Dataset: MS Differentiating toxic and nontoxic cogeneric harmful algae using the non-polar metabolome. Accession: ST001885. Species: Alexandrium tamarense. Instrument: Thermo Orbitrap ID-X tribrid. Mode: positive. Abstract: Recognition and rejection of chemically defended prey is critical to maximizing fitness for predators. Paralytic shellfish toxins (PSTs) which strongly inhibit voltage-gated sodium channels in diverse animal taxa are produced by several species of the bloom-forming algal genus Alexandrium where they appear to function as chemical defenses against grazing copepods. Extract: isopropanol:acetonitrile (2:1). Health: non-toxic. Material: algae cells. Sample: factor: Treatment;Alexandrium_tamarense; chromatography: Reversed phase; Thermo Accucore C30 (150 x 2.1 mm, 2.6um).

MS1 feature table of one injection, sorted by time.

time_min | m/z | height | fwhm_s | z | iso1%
7.90 | 839.653 | 8.6e5 | 6 | 1 | 53
7.90 | 1751.419 | 7.2e5 | 5 | - | -
7.90 | 1659.082 | 7.0e5 | 4 | 1 | 106
7.90 | 1513.128 | 6.4e5 | 6 | - | -
7.90 | 546.460 | 4.8e5 | 4 | - | -
7.90 | 1487.112 | 4.8e5 | 6 | 1 | 70
7.90 | 892.670 | 4.7e5 | 4 | - | -
7.90 | 874.786 | 2.9e6 | 4 | 1 | 61
7.90 | 1645.427 | 2.9e6 | 3 | 1 | 116
7.90 | 1674.384 | 1.8e6 | 5 | 1 | 147
7.90 | 922.786 | 1.5e6 | 4 | 1 | 83
7.90 | 1700.399 | 1.4e6 | 4 | 1 | 124
7.90 | 523.472 | 1.3e6 | 4 | 1 | 35
7.90 | 173.448 | 1.1e6 | 4 | - | -
7.90 | 859.750 | 1.0e6 | 3 | 1 | 78
7.90 | 545.457 | 8.2e5 | 4 | - | -
7.90 | 900.799 | 5.8e5 | 9 | - | -
7.90 | 684.650 | 4.9e5 | 4 | - | -
7.90 | 951.818 | 4.5e5 | 8 | - | -
7.90 | 927.784 | 3.7e5 | 4 | - | -
7.91 | 1693.429 | 6.9e5 | 3 | 1 | 158
7.92 | 899.710 | 3.3e6 | 7 | 1 | 56
7.92 | 1745.459 | 2.7e6 | 3 | 1 | 121
7.92 | 924.801 | 1.6e6 | 4 | 1 | 84
7.92 | 1724.399 | 1.1e6 | 4 | 1 | 108
7.92 | 1643.412 | 8.8e5 | 3 | 1 | 113
7.92 | 860.771 | 8.5e5 | 5 | 1 | 69
7.92 | 1750.415 | 6.9e5 | 4 | - | -
7.92 | 549.488 | 5.8e5 | 4 | - | -
7.92 | 909.765 | 5.8e5 | 4 | - | -
7.92 | 1112.885 | 5.6e5 | 9 | 1 | 93
7.92 | 1486.108 | 5.3e5 | 6 | - | -
7.92 | 801.696 | 5.0e5 | 3 | - | -
7.93 | 912.802 | 2.4e6 | 4 | 1 | 56
7.93 | 926.817 | 1.4e6 | 6 | 1 | 70
7.93 | 1501.216 | 1.2e6 | 5 | 1 | 107
7.93 | 1513.462 | 8.6e5 | 4 | 1 | 95
7.93 | 898.767 | 8.1e5 | 7 | - | -
7.93 | 1702.406 | 7.6e5 | 6 | - | -
7.93 | 910.786 | 7.1e5 | 5 | 1 | 65
7.93 | 1851.062 | 4.3e5 | 5 | - | -
7.93 | 941.682 | 3.6e5 | 6 | - | -
7.94 | 996.801 | 2.6e6 | 6 | 1 | 59
7.94 | 1476.203 | 9.5e5 | 3 | - | -
7.94 | 889.668 | 9.1e5 | 3 | 1 | 68
7.94 | 780.708 | 4.2e5 | 6 | - | -
7.95 | 1600.177 | 2.7e6 | 4 | 1 | 86
7.95 | 537.446 | 1.6e6 | 4 | - | -
7.95 | 537.441 | 7.7e5 | 6 | - | -
7.95 | 1797.491 | 6.6e5 | 3 | - | -
7.95 | 1752.424 | 6.3e5 | 4 | - | -
7.95 | 754.692 | 4.9e5 | 4 | - | -
7.95 | 480.396 | 4.8e5 | 4 | - | -
7.95 | 361.222 | 4.6e5 | 8 | - | -
7.96 | 1646.447 | 2.8e6 | 4 | - | -
7.96 | 766.650 | 2.2e6 | 4 | - | -
7.96 | 954.791 | 1.5e6 | 4 | 1 | 61
7.96 | 1771.475 | 1.2e6 | 3 | 1 | 124
7.96 | 538.449 | 9.8e5 | 3 | - | -
7.96 | 173.449 | 8.9e5 | 7 | - | -
7.97 | 686.612 | 1.1e6 | 4 | 1 | 54
7.97 | 877.717 | 8.5e5 | 7 | - | -
7.97 | 1174.880 | 7.8e5 | 4 | - | -
7.97 | 976.833 | 6.1e5 | 4 | 1 | 96
7.97 | 962.817 | 5.8e5 | 4 | 1 | 63
7.97 | 1776.431 | 5.5e5 | 4 | 1 | 123
7.97 | 1475.200 | 5.4e5 | 5 | - | -
7.97 | 756.690 | 4.8e5 | 4 | - | -
7.97 | 1612.042 | 3.9e5 | 3 | - | -
7.97 | 1188.908 | 3.8e5 | 3 | - | -
7.98 | 1850.255 | 1.1e6 | 3 | 1 | 82
7.98 | 1823.507 | 1.0e6 | 3 | 1 | 174
7.98 | 1798.494 | 5.4e5 | 3 | 1 | 97
7.98 | 968.770 | 4.3e5 | 3 | - | -
7.98 | 1176.887 | 3.7e5 | 3 | - | -
7.98 | 993.713 | 3.6e5 | 4 | - | -
7.99 | 898.786 | 1.7e6 | 8 | 1 | 84
7.99 | 767.653 | 1.3e6 | 4 | 1 | 35
7.99 | 1016.864 | 9.8e5 | 3 | 1 | 67
7.99 | 806.724 | 8.3e5 | 8 | 1 | 62
7.99 | 941.699 | 8.2e5 | 4 | 1 | 70
7.99 | 1828.461 | 5.5e5 | 3 | 1 | 156
7.99 | 932.770 | 3.6e5 | 4 | - | -
8.00 | 1186.901 | 1.2e6 | 10 | 1 | 87
8.00 | 951.741 | 9.6e5 | 4 | 1 | 63
8.00 | 1030.880 | 5.0e5 | 4 | 1 | 90
8.00 | 1040.864 | 3.7e5 | 4 | - | -
8.00 | 933.773 | 3.4e5 | 3 | - | -
8.00 | 975.821 | 3.3e5 | 3 | - | -
8.01 | 493.408 | 8.9e5 | 12 | - | -
8.01 | 975.741 | 4.8e5 | 3 | 1 | 94
8.01 | 1162.901 | 1.5e6 | 6 | 1 | 74
8.01 | 902.760 | 8.5e5 | 5 | 1 | 87
8.01 | 1778.233 | 7.2e5 | 4 | 1 | 104
8.01 | 448.327 | 4.1e5 | 16 | - | -
8.01 | 1191.856 | 4.1e5 | 6 | 1 | 78
8.02 | 1643.086 | 1.2e6 | 4 | 1 | 111
8.02 | 1753.434 | 3.7e5 | 6 | 1 | 101
8.03 | 492.405 | 2.3e6 | 13 | - | -
8.03 | 750.559 | 4.2e5 | 8 | 1 | 53
8.04 | 1138.901 | 1.2e6 | 8 | 1 | 85
8.04 | 413.266 | 7.8e5 | 10 | - | -
8.04 | 1702.415 | 5.8e5 | 4 | 1 | 103
8.04 | 1193.872 | 5.3e5 | 6 | 1 | 59
8.04 | 1671.444 | 4.8e5 | 5 | 1 | 135
8.04 | 902.729 | 3.8e5 | 3 | - | -
8.05 | 1188.916 | 1.5e6 | 8 | 1 | 88
8.05 | 873.774 | 1.2e6 | 4 | 1 | 41
8.05 | 1022.817 | 1.1e6 | 4 | 1 | 78
8.05 | 865.669 | 6.2e5 | 4 | 1 | 61
8.05 | 856.739 | 6.1e5 | 4 | 1 | 54
8.05 | 1697.459 | 5.7e5 | 6 | 1 | 98
8.05 | 1676.399 | 4.8e5 | 4 | 1 | 124
8.05 | 1526.139 | 4.8e5 | 5 | 1 | 100
8.05 | 1271.977 | 4.6e5 | 4 | - | -
8.05 | 900.802 | 4.3e5 | 3 | 1 | 83
8.05 | 886.786 | 3.7e5 | 3 | 1 | 81
8.05 | 1887.167 | 3.7e5 | 4 | 1 | 151
8.05 | 472.436 | 3.7e5 | 8 | 1 | 26
8.05 | 1155.835 | 3.6e5 | 3 | 1 | 80
8.05 | 1114.900 | 3.5e5 | 7 | 1 | 108
8.05 | 1143.856 | 3.5e5 | 9 | 1 | 79
8.06 | 972.801 | 2.4e6 | 4 | 1 | 86
8.06 | 479.392 | 1.7e6 | 12 | - | -
8.06 | 978.848 | 1.0e6 | 4 | 1 | 65
8.06 | 1205.851 | 7.7e5 | 4 | 1 | 98
8.06 | 1501.127 | 7.3e5 | 3 | 1 | 36
8.06 | 1500.124 | 4.5e5 | 6 | - | -
8.06 | 1587.481 | 4.0e5 | 3 | 1 | 144
8.06 | 1270.973 | 3.6e5 | 3 | - | -
8.07 | 899.710 | 1.0e6 | 4 | 1 | 63
8.07 | 964.833 | 9.5e5 | 4 | 1 | 75
8.07 | 906.791 | 9.2e5 | 4 | 1 | 54
8.07 | 1748.478 | 8.1e5 | 4 | 1 | 94
8.07 | 858.755 | 6.7e5 | 7 | 1 | 61
8.07 | 1229.930 | 3.9e5 | 3 | - | -
8.08 | 1621.428 | 6.2e5 | 3 | 1 | 132
8.08 | 1626.383 | 5.3e5 | 3 | 1 | 137
8.08 | 1164.916 | 4.0e5 | 13 | - | -
8.08 | 1791.544 | 3.4e5 | 3 | 1 | 112
8.08 | 1649.449 | 3.3e5 | 3 | - | -
8.09 | 1721.467 | 3.3e6 | 4 | 1 | 132
8.09 | 832.739 | 2.3e6 | 4 | 1 | 56
8.09 | 882.755 | 2.0e6 | 6 | 1 | 66
8.09 | 1720.466 | 1.9e6 | 4 | - | -
8.09 | 948.792 | 1.9e6 | 4 | - | -
8.09 | 908.770 | 1.2e6 | 6 | 1 | 71
8.09 | 850.786 | 9.3e5 | 3 | 1 | 42
8.09 | 1475.069 | 5.5e5 | 4 | - | -
8.09 | 1027.888 | 4.0e5 | 3 | - | -
8.09 | 1595.413 | 3.4e5 | 2 | 1 | 96
8.10 | 996.802 | 3.4e6 | 4 | 1 | 75
8.10 | 797.733 | 2.3e6 | 4 | 1 | 14
8.10 | 823.758 | 2.1e6 | 3 | 1 | 21
8.10 | 1545.397 | 1.9e6 | 3 | 1 | 114
8.10 | 1571.413 | 1.6e6 | 3 | 1 | 100
8.10 | 1550.353 | 1.3e6 | 3 | 1 | 124
8.10 | 771.718 | 1.2e6 | 2 | - | -
8.10 | 1576.368 | 1.2e6 | 3 | 1 | 118
8.10 | 1086.870 | 5.0e5 | 4 | - | -
8.10 | 815.653 | 4.5e5 | 4 | 1 | 45
8.10 | 549.488 | 4.5e5 | 4 | 1 | 41
8.10 | 836.770 | 4.2e5 | 4 | 1 | 63
8.10 | 798.736 | 4.0e5 | 3 | - | -
8.10 | 1190.959 | 3.6e5 | 3 | - | -
8.11 | 1519.382 | 6.7e5 | 3 | 1 | 119
8.11 | 1524.337 | 5.5e5 | 3 | 1 | 129
8.11 | 523.472 | 4.7e5 | 7 | - | -
8.11 | 495.441 | 4.5e5 | 3 | 1 | 42
8.12 | 922.786 | 3.0e6 | 4 | 1 | 76
8.12 | 1482.273 | 1.4e6 | 2 | 1 | 99
8.12 | 1456.257 | 1.2e6 | 3 | 1 | 99
8.13 | 1477.317 | 3.0e6 | 3 | 1 | 87
8.13 | 1451.302 | 2.8e6 | 3 | 1 | 94
8.13 | 1597.428 | 5.9e5 | 3 | 1 | 86
8.13 | 928.775 | 4.3e5 | 5 | 1 | 66
8.15 | 1091.908 | 9.7e5 | 6 | - | -
8.15 | 1623.444 | 8.9e5 | 4 | 1 | 104
8.15 | 714.643 | 5.6e5 | 6 | - | -
8.15 | 1076.855 | 5.4e5 | 5 | - | -
8.15 | 1553.348 | 4.6e5 | 4 | 1 | 100
8.15 | 1650.462 | 4.5e5 | 4 | - | -
8.15 | 1165.920 | 3.8e5 | 15 | - | -
8.16 | 1529.348 | 2.1e6 | 4 | 1 | 93
8.16 | 726.643 | 1.8e6 | 4 | 1 | 30
8.16 | 1074.848 | 1.6e6 | 4 | - | -
8.16 | 741.654 | 1.5e6 | 4 | 1 | 60
8.16 | 848.770 | 9.2e5 | 6 | 1 | 77
8.16 | 743.678 | 9.2e5 | 6 | 1 | 41
8.16 | 721.557 | 8.8e5 | 7 | 1 | 40
8.16 | 1392.185 | 6.3e5 | 3 | - | -
8.16 | 731.658 | 4.0e5 | 4 | - | -
8.16 | 575.504 | 3.6e5 | 3 | - | -
8.16 | 1024.833 | 3.5e5 | 4 | - | -
8.17 | 1508.288 | 3.3e6 | 4 | 1 | 94
8.17 | 413.308 | 5.4e5 | 3 | - | -
8.17 | 1118.911 | 4.7e5 | 4 | 1 | 92
8.17 | 773.570 | 4.6e5 | 4 | - | -
8.17 | 1851.032 | 3.5e5 | 5 | - | -
8.18 | 825.694 | 2.6e6 | 7 | 1 | 64
8.18 | 1075.852 | 1.7e6 | 4 | - | -
8.18 | 1090.904 | 1.4e6 | 6 | - | -
8.18 | 173.449 | 1.1e6 | 7 | - | -
8.18 | 1662.499 | 8.3e5 | 3 | 1 | 59
8.18 | 1579.365 | 5.4e5 | 5 | 1 | 134
8.18 | 1732.429 | 5.3e5 | 3 | - | -
8.18 | 1092.911 | 4.3e5 | 6 | - | -
8.18 | 1064.885 | 4.0e5 | 7 | - | -
8.18 | 893.682 | 4.0e5 | 6 | - | -
8.19 | 1391.184 | 1.9e6 | 5 | - | -
8.19 | 742.675 | 1.6e6 | 7 | - | -
8.19 | 728.642 | 1.4e6 | 6 | - | -
8.19 | 1053.788 | 6.8e5 | 4 | 1 | 84
8.20 | 782.724 | 5.1e5 | 4 | - | -
8.20 | 894.812 | 4.2e5 | 3 | - | -
8.21 | 1095.860 | 8.5e5 | 5 | 1 | 87
8.21 | 1627.055 | 5.3e5 | 4 | 1 | 142
8.21 | 1202.911 | 4.7e5 | 3 | - | -
8.21 | 1559.085 | 3.9e5 | 2 | - | -
8.22 | 1555.363 | 8.8e5 | 4 | 1 | 92
8.22 | 1114.901 | 6.7e5 | 6 | 1 | 73
8.22 | 1560.319 | 5.8e5 | 3 | 1 | 137
8.22 | 1584.098 | 4.7e5 | 4 | 1 | 121
8.22 | 1824.495 | 4.2e5 | 3 | 1 | 121
8.23 | 1794.485 | 1.2e6 | 4 | 1 | 170
8.23 | 1534.304 | 9.0e5 | 3 | 1 | 104
8.23 | 1191.936 | 7.5e5 | 12 | - | -
8.23 | 1822.497 | 5.7e5 | 4 | - | -
8.23 | 1214.932 | 5.2e5 | 7 | 1 | 75
8.23 | 877.726 | 2.7e6 | 5 | 1 | 65
8.23 | 950.814 | 1.2e6 | 2 | - | -
8.23 | 972.802 | 6.7e5 | 5 | 1 | 62
8.23 | 1605.381 | 4.6e5 | 3 | 1 | 132
8.24 | 904.776 | 1.5e6 | 4 | 1 | 66
8.24 | 1167.935 | 3.6e5 | 10 | - | -
8.25 | 928.744 | 3.3e6 | 7 | - | -
8.25 | 1100.864 | 3.1e6 | 4 | 1 | 88
8.25 | 900.802 | 1.4e6 | 4 | 1 | 69
8.25 | 1707.450 | 6.8e5 | 4 | 1 | 61
8.25 | 1216.947 | 5.4e5 | 9 | - | -
8.26 | 1701.490 | 2.4e6 | 4 | 1 | 105
8.26 | 1680.431 | 1.5e6 | 4 | 1 | 106
8.26 | 1756.462 | 1.3e6 | 5 | - | -
8.26 | 1758.469 | 1.2e6 | 6 | 1 | 47
8.26 | 919.698 | 4.4e5 | 7 | 1 | 78
8.26 | 995.729 | 3.8e5 | 4 | - | -
8.27 | 1730.446 | 2.4e6 | 5 | 1 | 114
8.27 | 950.817 | 2.1e6 | 5 | - | -
8.27 | 902.817 | 1.9e6 | 3 | 1 | 83
8.27 | 1827.538 | 1.5e6 | 4 | 1 | 118
8.27 | 887.782 | 8.6e5 | 3 | 1 | 43
8.27 | 938.817 | 8.4e5 | 6 | - | -
8.27 | 889.805 | 8.4e5 | 3 | - | -
8.27 | 978.849 | 8.3e5 | 5 | 1 | 76
8.27 | 888.802 | 7.9e5 | 6 | - | -
8.27 | 1166.932 | 6.1e5 | 9 | - | -
8.27 | 910.786 | 6.0e5 | 4 | - | -
8.27 | 1646.279 | 5.5e5 | 3 | 1 | 100
8.27 | 970.717 | 5.5e5 | 6 | - | -
8.27 | 1581.371 | 5.1e5 | 5 | - | -
8.27 | 928.833 | 4.9e5 | 4 | - | -
8.27 | 964.833 | 4.4e5 | 7 | 1 | 94
8.28 | 951.820 | 2.2e6 | 5 | 1 | 96
8.28 | 1140.917 | 1.8e6 | 4 | 1 | 62
8.28 | 551.503 | 1.3e6 | 4 | - | -
8.28 | 929.748 | 1.2e6 | 6 | 1 | 31
8.28 | 173.449 | 1.0e6 | 5 | - | -
8.28 | 1806.478 | 1.0e6 | 4 | 1 | 141
8.28 | 552.507 | 9.8e5 | 3 | - | -
8.28 | 573.488 | 9.1e5 | 4 | - | -
8.28 | 867.684 | 6.5e5 | 7 | - | -
8.28 | 577.519 | 4.7e5 | 4 | - | -
8.28 | 361.222 | 4.4e5 | 4 | - | -
8.28 | 623.503 | 4.3e5 | 4 | - | -
8.29 | 1757.466 | 1.5e6 | 6 | - | -
8.29 | 1088.885 | 9.4e5 | 9 | 1 | 99
8.29 | 1019.883 | 8.4e5 | 4 | - | -
8.29 | 856.775 | 6.3e5 | 5 | - | -
8.29 | 1217.951 | 5.9e5 | 8 | - | -
8.29 | 943.715 | 4.7e5 | 6 | - | -
8.29 | 1832.494 | 4.6e5 | 5 | - | -
8.29 | 829.729 | 4.0e5 | 6 | 1 | 66
8.30 | 1780.462 | 1.4e6 | 4 | 1 | 131
8.30 | 917.700 | 8.4e5 | 7 | 1 | 80
8.30 | 939.820 | 8.2e5 | 4 | - | -
8.30 | 911.789 | 4.6e5 | 7 | - | -
8.31 | 870.755 | 2.6e6 | 4 | 1 | 55
8.31 | 925.805 | 2.4e6 | 5 | 1 | 45
8.31 | 782.723 | 7.1e5 | 3 | - | -
8.31 | 969.713 | 5.9e5 | 7 | - | -
8.32 | 1152.895 | 1.5e6 | 4 | 1 | 100
8.32 | 808.739 | 7.4e5 | 9 | 1 | 79
8.32 | 1736.518 | 6.3e5 | 3 | - | -
8.33 | 1190.932 | 9.9e5 | 10 | - | -
8.34 | 908.806 | 3.5e5 | 4 | 1 | 74
8.35 | 834.755 | 1.0e6 | 5 | 1 | 66
8.35 | 1192.948 | 1.3e6 | 7 | 1 | 91
8.35 | 1868.504 | 8.0e5 | 4 | 1 | 170
8.35 | 1896.515 | 3.9e5 | 3 | 1 | 80
8.36 | 1018.880 | 1.2e6 | 4 | 1 | 61
8.36 | 979.773 | 7.7e5 | 4 | 1 | 65
8.36 | 998.817 | 7.1e5 | 4 | 1 | 85
8.36 | 1197.903 | 4.3e5 | 7 | 1 | 99
8.36 | 1116.916 | 4.1e5 | 9 | - | -
8.37 | 953.757 | 2.0e6 | 4 | 1 | 76
8.37 | 1142.932 | 8.0e5 | 6 | 1 | 84
8.37 | 1032.896 | 7.7e5 | 6 | 1 | 93
8.37 | 1242.964 | 5.1e5 | 8 | 1 | 70
8.37 | 1044.896 | 3.6e5 | 4 | 1 | 89
8.37 | 1147.887 | 3.5e5 | 4 | 1 | 76
8.39 | 301.141 | 5.4e5 | 7 | 1 | 22
8.39 | 393.298 | 3.4e5 | 5 | - | -
8.39 | 226.952 | 3.4e5 | 8 | - | -
8.40 | 413.266 | 1.6e6 | 6 | 1 | 28
8.41 | 994.880 | 6.0e5 | 4 | 1 | 83
8.41 | 1095.856 | 4.9e5 | 10 | 1 | 80
8.41 | 1008.896 | 4.7e5 | 4 | 1 | 62
8.42 | 929.757 | 1.1e6 | 4 | 1 | 70
8.42 | 903.741 | 1.0e6 | 3 | 1 | 66
8.42 | 1005.788 | 7.1e5 | 3 | 1 | 76
8.42 | 968.864 | 6.2e5 | 4 | 1 | 72
8.42 | 982.880 | 5.1e5 | 4 | 1 | 73
8.42 | 732.600 | 3.8e5 | 4 | 1 | 39
8.42 | 1126.880 | 3.7e5 | 4 | 1 | 83
8.42 | 1070.911 | 3.6e5 | 3 | 1 | 76
8.43 | 877.726 | 1.1e6 | 4 | 1 | 56
8.43 | 942.849 | 8.8e5 | 4 | 1 | 74
8.43 | 956.864 | 6.1e5 | 4 | 1 | 60
8.43 | 1145.872 | 3.8e5 | 10 | 1 | 78
8.45 | 808.697 | 4.2e5 | 3 | 1 | 66
8.46 | 860.770 | 6.2e5 | 7 | 1 | 65
8.46 | 1115.905 | 5.4e5 | 15 | - | -
8.46 | 804.744 | 5.4e5 | 5 | 1 | 55
8.46 | 1677.491 | 3.7e5 | 2 | 1 | 60
8.46 | 843.684 | 8.3e5 | 5 | 1 | 51
8.46 | 876.802 | 7.5e5 | 4 | - | -
8.46 | 1092.908 | 4.1e5 | 6 | - | -
8.47 | 854.760 | 3.4e6 | 4 | 1 | 59
8.47 | 878.817 | 1.7e6 | 4 | 1 | 70
8.47 | 1655.498 | 1.2e6 | 7 | - | -
8.47 | 1217.987 | 4.6e5 | 7 | 1 | 89
8.47 | 964.688 | 3.4e5 | 4 | - | -
8.48 | 1606.416 | 2.0e6 | 4 | 1 | 96
8.48 | 864.802 | 1.0e6 | 4 | 1 | 58
8.48 | 895.697 | 7.7e5 | 4 | 1 | 56
8.48 | 549.488 | 7.1e5 | 4 | 1 | 30
8.48 | 577.519 | 6.8e5 | 4 | 1 | 24
8.48 | 1213.032 | 6.6e5 | 4 | 1 | 58
8.48 | 173.448 | 3.4e5 | 8 | - | -
8.48 | 963.685 | 3.4e5 | 5 | - | -
8.49 | 801.695 | 3.4e6 | 4 | 1 | 49
8.49 | 1090.901 | 1.8e6 | 9 | 1 | 79
8.49 | 1943.523 | 1.6e6 | 4 | 1 | 116
8.49 | 1024.833 | 1.0e6 | 4 | 1 | 66
8.49 | 523.472 | 9.2e5 | 5 | 1 | 38
8.49 | 1942.523 | 8.0e5 | 4 | - | -
8.49 | 910.786 | 7.6e5 | 5 | 1 | 62
8.49 | 1575.445 | 5.6e5 | 4 | 1 | 115
8.49 | 1218.964 | 4.3e5 | 8 | 1 | 86
8.50 | 974.817 | 2.4e6 | 5 | 1 | 81
8.50 | 1140.917 | 1.6e6 | 9 | 1 | 76
8.50 | 916.797 | 1.4e6 | 4 | 1 | 58
8.50 | 1612.129 | 8.0e5 | 3 | 1 | 102
8.50 | 858.791 | 4.9e5 | 3 | 1 | 47
8.50 | 1971.533 | 4.5e5 | 4 | 1 | 105
8.50 | 1280.958 | 4.5e5 | 3 | 1 | 82
8.50 | 1586.113 | 3.5e5 | 4 | 1 | 103
8.51 | 908.807 | 6.5e5 | 4 | 1 | 51
8.52 | 1653.491 | 2.1e6 | 6 | 1 | 103
8.52 | 1658.447 | 1.3e6 | 7 | 1 | 112
8.52 | 906.791 | 8.0e5 | 4 | 1 | 58
8.52 | 1114.901 | 7.1e5 | 14 | - | -
8.52 | 436.342 | 6.6e5 | 3 | - | -
8.52 | 1656.501 | 6.3e5 | 6 | - | -
8.52 | 882.791 | 5.0e5 | 5 | 1 | 74
8.52 | 173.449 | 4.9e5 | 8 | - | -
8.53 | 877.795 | 1.2e6 | 4 | 1 | 41
8.53 | 904.833 | 8.5e5 | 4 | - | -
8.53 | 1118.929 | 4.3e5 | 7 | - | -
8.54 | 902.817 | 1.4e6 | 4 | 1 | 51
8.54 | 1705.522 | 1.0e6 | 4 | 1 | 119
8.55 | 958.880 | 2.6e6 | 5 | 1 | 64
8.55 | 972.802 | 2.3e6 | 4 | 1 | 74
8.55 | 1679.507 | 2.1e6 | 4 | 1 | 116
8.55 | 1092.917 | 2.0e6 | 7 | 1 | 66
8.55 | 1684.462 | 1.4e6 | 4 | 1 | 121
8.55 | 881.748 | 6.7e5 | 6 | - | -
8.55 | 1710.478 | 6.7e5 | 4 | 1 | 118
8.55 | 921.713 | 4.2e5 | 4 | 1 | 74
8.55 | 575.503 | 4.2e5 | 4 | 1 | 28
8.55 | 895.715 | 3.4e5 | 4 | - | -
8.56 | 1142.932 | 2.2e6 | 7 | 1 | 89
8.56 | 898.786 | 1.2e6 | 4 | 1 | 62
8.56 | 1116.916 | 1.2e6 | 9 | 1 | 82
8.56 | 869.700 | 7.8e5 | 5 | 1 | 69
8.56 | 890.817 | 6.6e5 | 4 | 1 | 56
8.56 | 901.797 | 5.8e5 | 4 | - | -
8.56 | 1098.875 | 5.4e5 | 6 | - | -
8.56 | 1119.935 | 5.0e5 | 5 | - | -
8.56 | 905.836 | 4.8e5 | 5 | - | -
